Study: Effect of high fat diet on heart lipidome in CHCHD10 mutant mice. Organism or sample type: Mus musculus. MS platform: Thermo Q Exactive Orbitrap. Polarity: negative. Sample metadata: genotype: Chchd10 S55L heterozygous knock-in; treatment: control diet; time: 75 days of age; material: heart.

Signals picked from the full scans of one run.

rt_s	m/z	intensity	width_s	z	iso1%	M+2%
622	297.1533	1.4e5	28	1	18	-
622	381.1743	1.3e5	9	1	13	-
622	442.0907	8.3e4	11	1	20	86
622	457.1288	7.3e4	10	-	-	-
622	456.1299	7.3e4	10	-	-	-
622	312.1726	6.7e4	46	-	-	-
622	650.9504	6.4e4	25	1	40	27
622	340.2033	6.3e4	27	-	-	-
622	366.2267	6.2e4	12	1	33	-
622	429.1796	6.0e4	11	1	22	45
622	265.1483	6.0e4	25	-	-	-
622	646.4281	5.4e4	7	1	35	-
622	458.1303	5.4e4	10	-	-	-
622	453.1307	5.3e4	11	1	23	58
623	423.3275	5.9e4	26	1	42	-
623	365.2255	5.6e4	11	-	-	-
627	947.5049	2.1e5	14	1	50	-
627	492.3467	1.8e5	11	1	23	11
627	1015.4927	5.8e4	15	1	59	24
627	493.3357	5.5e4	9	1	37	-
636	971.5077	5.9e4	11	1	63	-
637	865.5046	2.6e5	10	1	55	21
651	606.3808	1.2e5	10	1	31	9
652	632.3965	1.3e5	10	1	37	8
652	605.3777	5.9e4	10	-	-	-
653	767.4888	1.7e5	11	1	47	12
657	791.4890	4.5e4	12	1	56	14
659	897.4921	5.0e4	12	1	42	22
663	951.5393	6.0e4	17	1	63	-
664	841.5047	2.2e5	11	1	55	15
666	911.4628	6.2e4	14	2	91	-
672	624.4260	5.2e4	11	1	43	-
673	605.4074	1.5e5	10	1	38	9
673	590.4474	6.7e4	11	1	41	-
684	885.4919	7.5e4	12	1	60	19
686	945.4895	3.8e5	11	1	45	15
686	1013.4775	1.1e5	11	1	43	14
686	1030.4668	7.1e4	10	1	41	14
686	764.5522	5.0e4	10	1	47	-
686	961.4636	4.7e4	11	1	45	-
694	602.4474	1.7e5	13	1	36	-
702	560.4365	7.1e4	13	1	36	-
707	743.4886	3.1e5	12	1	41	12
713	867.5198	2.7e5	11	1	54	20
714	793.5041	3.0e5	11	1	45	14
715	876.4813	1.7e5	12	1	53	24
715	944.4688	8.1e4	11	1	55	18
715	961.4588	4.7e4	14	1	50	20
717	927.5391	2.5e5	18	1	50	16
717	939.4797	6.3e4	12	1	48	25
717	672.4505	6.2e4	12	1	45	-
717	843.5201	5.9e4	11	1	58	15
719	949.5224	2.1e5	14	1	47	21
719	881.5202	7.9e4	17	1	53	17
727	880.5157	5.6e4	14	-	-	-
731	905.5211	1.1e5	12	1	60	15
735	837.4915	2.5e5	11	1	46	13
735	854.4825	9.6e4	10	-	-	-
735	905.4793	8.2e4	11	1	49	17
735	827.4633	4.6e4	12	1	48	43
735	922.4691	4.4e4	10	1	31	-
738	616.4626	9.5e4	13	1	43	-
744	843.5200	1.4e5	11	1	52	20
744	1532.8352	4.4e4	13	1	85	45
746	574.4520	2.6e5	12	1	34	5
750	852.4813	2.5e5	13	1	53	-
750	920.4693	1.2e5	12	1	52	-
750	988.4567	4.4e4	15	1	51	-
751	915.4796	1.0e5	12	1	44	16
751	937.4590	6.2e4	12	1	68	-
756	869.5354	1.1e5	12	1	54	19
760	949.5090	7.2e4	12	1	59	-
760	402.1640	5.8e4	12	1	27	-
760	470.1983	5.3e4	11	1	35	-
760	538.1859	4.9e4	13	1	39	-
760	383.1900	4.6e4	10	1	22	-
761	461.1453	4.6e4	10	-	-	-
761	473.2832	4.4e4	12	1	32	-
762	283.2646	1.0e5	15	1	17	-
762	650.9504	4.4e4	26	1	51	-
763	618.4782	4.9e5	12	1	39	8
763	817.5041	6.9e4	12	1	55	-
764	856.5133	9.7e4	25	-	-	-
766	793.5043	5.3e4	11	1	51	-
767	574.4519	3.6e5	12	1	35	6
767	872.5466	1.2e5	27	1	52	-
768	1370.7819	2.5e5	12	1	70	33
768	855.5053	9.7e4	12	-	-	-
769	795.5198	1.4e5	14	1	50	16
776	806.4997	3.1e5	16	1	46	13
778	828.4819	4.7e4	15	1	58	-
782	922.5624	4.1e5	11	1	63	19
782	887.5076	1.4e5	11	1	52	17
782	990.5494	6.8e4	12	1	75	24
782	904.4982	6.1e4	12	1	57	-
782	717.4723	4.7e4	12	-	-	-
783	857.5200	2.2e5	15	1	46	17
783	1015.4935	4.5e4	17	1	57	29
785	947.5052	1.7e5	16	1	51	-
787	845.5359	6.0e4	11	1	58	17
788	1167.7029	2.1e5	12	1	67	26
789	1235.6891	4.4e4	12	-	-	-
791	798.5304	5.5e4	37	1	51	-
791	660.4279	5.1e4	12	1	36	-
794	1151.7083	5.2e5	12	1	62	24
794	1219.6953	8.9e4	12	1	68	23
794	907.5377	6.0e4	12	1	53	19
794	634.4122	4.4e4	11	1	34	-
795	743.4886	1.0e5	20	1	37	-
795	916.5342	5.7e4	17	1	58	21
796	869.5360	6.2e4	12	1	63	28
796	761.5470	4.4e4	14	1	42	-
799	793.5046	4.8e4	17	1	54	-
800	785.4975	9.4e4	14	1	31	-
804	856.5152	1.6e5	15	-	-	-
809	822.5315	4.4e5	12	1	48	-
809	813.4914	8.3e4	15	1	61	15
810	821.5354	1.2e5	23	-	-	-
810	890.5190	7.6e4	13	1	55	-
810	618.4784	5.4e4	12	1	47	-
810	839.5207	4.4e4	19	1	51	-
812	1177.7234	1.4e5	13	1	77	30
814	795.5197	4.8e5	13	1	52	14
814	863.5074	6.6e4	12	1	49	-
815	1474.8290	2.0e5	12	1	78	40
816	652.4567	8.2e4	12	1	38	-
816	892.5333	7.5e4	13	1	51	20
816	904.5121	6.0e4	12	1	60	29
817	966.5487	2.4e5	11	1	55	15
817	915.5518	1.4e5	13	1	40	-
817	1034.5367	8.4e4	11	1	60	16
817	888.5334	7.7e4	11	1	55	-
817	983.5379	5.5e4	12	-	-	-
818	883.5324	3.7e5	17	1	37	11
818	784.4933	1.9e5	17	-	-	-
820	901.5429	5.8e4	13	1	64	20
821	917.5354	7.2e4	20	-	-	-
823	949.5076	1.3e5	11	1	56	-
823	854.4810	7.5e4	12	-	-	-
823	966.4966	5.7e4	12	1	67	38
823	905.4781	4.6e4	13	1	37	-
824	837.4907	1.4e5	11	1	36	-
824	1017.4949	4.7e4	12	1	61	-
827	834.5089	1.7e5	11	1	57	16
828	743.4894	5.0e4	13	-	-	-
828	924.5767	4.6e4	13	1	57	26
829	719.5355	4.0e5	13	1	43	10
830	787.5232	8.0e4	13	1	58	-
830	722.4989	5.1e4	14	1	54	-
833	975.5239	6.0e4	12	-	-	-
834	916.5319	1.4e5	22	-	-	-
834	984.5221	5.2e4	23	-	-	-
835	831.4752	5.8e4	10	-	-	-
835	869.4890	5.0e4	10	1	44	-
835	923.4651	4.7e4	11	-	-	-
836	856.4962	4.2e5	12	1	46	11
836	825.5492	2.3e5	14	1	35	-
836	975.4801	1.0e5	12	1	51	-
836	830.4824	9.2e4	14	-	-	-
836	870.4353	8.3e4	11	1	58	-
836	992.4695	6.4e4	12	1	49	-
836	1544.0422	4.8e4	8	1	70	-
836	248.9218	4.4e4	24	-	-	-
838	907.4938	3.1e5	12	1	48	14
838	924.4837	1.3e5	11	1	41	-
838	901.4767	1.1e5	12	1	58	15
838	897.4671	8.7e4	14	1	45	41
838	969.4630	8.0e4	12	1	66	-
838	941.4736	5.6e4	12	1	50	-
838	1037.4493	4.7e4	10	1	65	17
839	588.4670	5.1e5	14	1	34	8
839	855.4782	7.4e4	10	-	-	-
840	829.4800	1.9e5	14	-	-	-
840	913.4567	6.1e4	13	-	-	-
840	914.4576	6.0e4	14	1	34	52
841	891.4798	1.1e5	13	1	49	-
841	871.5509	6.1e4	12	1	65	-
842	896.4683	1.2e5	12	-	-	-
842	748.5132	1.0e5	16	1	46	15
844	890.4492	4.5e4	7	-	-	-
845	828.4804	2.2e5	12	-	-	-
847	808.5050	2.5e5	21	1	26	-
847	949.5069	1.2e5	20	-	-	-
847	762.5403	1.0e5	14	1	53	-
847	735.5211	6.9e4	9	-	-	-
847	995.5249	4.7e4	8	-	-	-
848	798.5292	4.0e5	14	1	50	14
848	1000.5043	1.3e5	15	-	-	-
848	1090.4807	7.6e4	14	1	83	-
848	1094.4946	6.4e4	12	-	-	-
848	830.5271	4.4e4	8	1	52	-
849	959.5366	5.6e5	15	1	48	15
849	813.5383	2.1e5	13	-	-	-
849	1095.5116	1.2e5	15	1	45	-
849	1028.5303	1.2e5	14	1	33	-
849	1073.5080	1.2e5	15	1	43	-
849	786.5069	8.5e4	10	1	57	-
849	1146.5103	7.0e4	14	1	59	-
849	1015.6397	6.1e4	14	-	-	-
849	1044.5123	5.5e4	15	-	-	-
849	1141.4958	5.4e4	10	-	-	-
849	1043.4976	4.9e4	8	-	-	-
849	1575.1088	4.6e4	9	1	96	-
851	1004.5184	3.1e5	13	1	53	18
851	932.5199	3.0e5	14	-	-	-
851	814.5397	2.4e5	13	-	-	-
851	926.5322	2.3e5	8	1	71	-
851	1078.5229	2.0e5	15	1	88	-
851	988.5390	1.0e5	13	-	-	-
851	976.5295	9.9e4	17	1	60	-
851	855.5003	8.9e4	14	-	-	-
851	1020.4930	7.0e4	14	1	94	-
851	935.5210	6.2e4	13	-	-	-
851	309.1705	5.9e4	16	-	-	-
851	950.5142	5.9e4	19	1	86	-
851	218.7677	5.1e4	10	-	-	-
851	233.0662	4.4e4	8	-	-	-
852	958.5217	2.9e5	13	-	-	-
852	218.6424	8.8e4	12	-	-	-
852	875.6524	8.4e4	13	-	-	-
852	685.5272	5.2e4	9	-	-	-
853	1027.5244	2.3e5	15	-	-	-
853	1022.4901	1.2e5	16	1	62	55
853	749.5443	8.5e4	13	1	55	-
853	1001.5106	7.9e4	14	1	74	-
853	1017.4933	7.8e4	14	1	54	-
853	994.5229	7.5e4	9	-	-	-
853	1140.4940	7.5e4	14	-	-	-
853	975.5155	6.5e4	13	-	-	-
853	1068.4945	6.2e4	13	-	-	-
853	918.5873	4.3e4	8	-	-	-
854	1026.5080	1.6e5	14	-	-	-
854	1072.5047	1.6e5	14	-	-	-
854	934.5191	1.5e5	14	-	-	-
854	815.5457	1.2e5	15	-	-	-
854	1088.4797	5.6e4	14	1	102	-
854	918.5469	5.2e4	6	-	-	-
854	948.4972	5.0e4	12	-	-	-
855	854.4963	1.7e5	17	-	-	-
855	933.5234	1.5e5	15	-	-	-
855	922.4844	1.1e5	17	1	49	-
855	820.5153	9.9e4	13	1	52	-
855	989.5391	9.4e4	13	1	56	-
855	1133.4752	4.9e4	14	-	-	-
856	945.5554	1.1e5	14	-	-	-
856	1063.4973	6.3e4	15	-	-	-
856	880.5096	4.8e4	8	-	-	-
856	1157.4797	4.4e4	14	-	-	-
856	1130.4798	4.4e4	19	-	-	-
858	734.4764	2.3e5	13	1	47	-
858	632.4926	2.1e5	13	1	36	-
858	795.5173	1.9e5	13	1	55	-
859	956.4380	7.0e4	14	-	-	-
860	1061.4851	1.7e5	14	1	69	-
860	1055.4625	1.5e5	9	1	43	-
860	1009.4742	1.2e5	21	-	-	-
860	1024.4220	7.7e4	9	1	83	-
860	1002.4477	7.4e4	10	1	58	-
860	998.4481	7.3e4	10	-	-	-
860	957.4418	7.3e4	7	-	-	-
860	1077.4583	6.4e4	20	-	-	-
860	959.4438	6.1e4	10	-	-	-
860	473.2819	4.5e4	33	-	-	-
861	993.4935	5.2e5	12	1	51	20
861	977.4761	8.1e4	12	1	64	-
861	214.3820	8.0e4	10	-	-	-
861	589.4699	6.9e4	9	-	-	-
861	1123.4493	5.3e4	9	-	-	-
861	1092.4113	5.2e4	7	-	-	-
861	958.4707	5.0e4	12	-	-	-
861	945.5071	4.5e4	8	-	-	-
862	915.4781	2.3e5	12	1	57	62
862	987.4774	2.0e5	12	1	63	19
862	1010.4807	1.9e5	14	1	65	-
862	983.4612	1.2e5	16	1	44	-
862	1078.4671	8.3e4	12	1	82	-
862	999.4479	8.2e4	9	1	74	-
862	893.5354	8.0e4	15	1	53	-
862	1129.4719	6.7e4	13	-	-	-
862	955.4904	6.4e4	9	1	69	-
862	362.8749	5.1e4	27	-	-	-
863	632.8859	4.4e4	7	-	-	-
865	793.5018	2.0e5	12	1	39	-
865	299.9186	5.2e4	32	-	-	-
866	736.4932	1.8e5	13	1	51	10
866	878.4964	1.1e5	13	1	61	-
866	1027.4711	5.0e4	20	-	-	-
867	1165.7205	5.8e4	12	-	-	-
868	1024.4626	7.3e4	12	1	75	-
868	981.5054	7.1e4	13	1	88	-
868	1118.4278	5.5e4	14	1	86	-
869	1013.4928	2.0e5	14	-	-	-
869	967.4951	1.7e5	13	-	-	-
869	1081.4809	1.2e5	14	1	65	28
869	248.9216	9.7e4	20	-	-	-
869	827.5623	9.2e4	14	-	-	-
869	1149.4674	5.9e4	13	-	-	-
869	1053.4440	4.9e4	13	1	80	-
870	1019.5095	4.7e5	15	1	64	23
870	941.4893	2.8e5	20	-	-	-
870	1036.4986	1.8e5	14	1	48	-
870	768.4978	1.4e5	13	-	-	-
870	1035.4838	1.2e5	11	-	-	-
870	982.4525	8.8e4	8	-	-	-
870	1028.4651	8.3e4	13	-	-	-
870	220.8858	8.2e4	13	-	-	-
870	634.8814	8.0e4	34	-	-	-
870	985.4578	7.8e4	19	1	65	-
870	1053.4912	5.5e4	13	-	-	-
870	1105.4860	4.5e4	13	-	-	-
870	917.5359	4.5e4	8	-	-	-
870	651.9506	4.4e4	9	-	-	-
872	1087.4957	1.6e5	15	1	67	-
872	1003.4956	9.6e4	13	1	65	-
872	889.5215	6.3e4	14	1	51	-
872	1339.7344	6.1e4	9	1	60	36
872	1103.4700	5.4e4	18	-	-	-
873	828.4804	3.2e5	13	1	49	-
873	848.5452	3.1e5	12	1	50	-
873	1014.4975	1.2e5	15	1	50	-
873	845.4700	1.1e5	12	1	38	-
873	1050.4391	7.9e4	16	1	99	-
873	1288.7378	7.8e4	11	-	-	-
873	764.4995	6.3e4	12	-	-	-
873	984.4828	5.1e4	12	-	-	-
873	964.4549	5.0e4	6	-	-	-
873	818.4507	4.8e4	11	1	66	-
873	1197.7489	4.8e4	12	1	82	-
873	602.8918	4.3e4	16	-	-	-
874	763.5052	6.9e4	18	-	-	-
874	1026.4685	6.0e4	11	-	-	-
874	1155.4833	5.9e4	15	1	60	-
874	813.5394	4.8e4	9	-	-	-
875	797.5345	3.3e5	12	1	58	19
875	1271.7478	2.6e5	13	1	70	-
875	909.5521	2.3e5	14	1	50	18
875	842.5151	2.0e5	13	1	41	22
875	896.4666	1.0e5	12	1	61	-
875	1104.4832	7.4e4	16	-	-	-
875	1261.7186	4.8e4	14	-	-	-
876	924.5764	1.2e5	13	1	69	23
876	759.5188	6.8e4	14	-	-	-
877	791.5184	9.1e4	15	-	-	-
880	446.3765	1.6e5	14	1	30	-
882	872.4676	6.6e4	9	1	33	-
882	963.4762	6.5e4	11	1	54	-
883	901.5068	4.9e5	12	1	51	-
883	804.4804	1.3e5	14	1	45	-
883	1004.1875	5.8e4	13	1	83	38
883	986.4811	5.5e4	13	1	74	-
885	969.4921	1.5e5	9	1	54	30
885	748.5136	1.1e5	13	1	46	-
885	891.4788	7.1e4	11	1	54	-
885	1031.4648	5.1e4	9	1	63	-
885	904.5328	5.0e4	13	-	-	-
885	693.4710	4.7e4	13	-	-	-
886	836.5418	2.0e5	15	1	64	22
886	918.4967	1.8e5	13	1	43	24
886	790.5117	8.6e4	14	-	-	-
886	968.5640	7.7e4	13	1	54	21
886	937.5251	4.6e4	6	-	-	-
887	869.5355	1.3e5	7	1	30	-
887	602.4825	6.6e4	11	-	-	-
887	917.4879	6.3e4	21	-	-	-
888	265.1475	5.3e4	31	-	-	-
888	978.5057	4.7e4	13	-	-	-
889	1048.5057	1.7e5	13	-	-	-
889	1002.5101	1.1e5	13	-	-	-
889	1005.5218	6.3e4	8	-	-	-
889	996.4973	6.0e4	6	-	-	-
889	740.5207	5.6e4	16	-	-	-
889	1065.4918	5.4e4	7	-	-	-
889	1050.5121	4.5e4	14	-	-	-
889	1139.4976	4.5e4	7	-	-	-
890	908.5185	2.5e5	14	1	42	-
890	1003.5251	1.8e5	15	-	-	-
890	1054.5229	1.7e5	15	1	69	-
890	1071.5113	8.7e4	15	1	60	-
890	898.4850	7.3e4	16	-	-	-
890	787.4760	4.5e4	7	-	-	-
892	935.5368	4.2e5	15	1	42	-
892	980.5185	2.4e5	12	1	54	-
892	830.4958	1.6e5	15	1	49	-
892	998.4895	1.2e5	14	1	67	58
892	1037.4916	7.4e4	21	1	78	-
892	1133.4806	4.6e4	18	-	-	-
892	1032.5278	4.5e4	9	-	-	-
893	934.5215	2.3e5	14	-	-	-
893	790.5429	1.7e5	8	1	70	23
893	1049.5109	1.0e5	9	-	-	-
893	964.5395	7.9e4	15	1	67	-
893	212.6424	7.3e4	12	-	-	-
893	989.4914	6.7e4	10	-	-	-
893	977.5103	6.4e4	9	-	-	-
893	943.4949	5.3e4	10	-	-	-
893	1070.4953	4.9e4	13	-	-	-
894	902.5271	2.1e5	8	1	59	-
894	995.5067	1.4e5	16	1	55	48
894	944.5113	1.4e5	14	1	42	-
894	850.4921	1.0e5	12	-	-	-
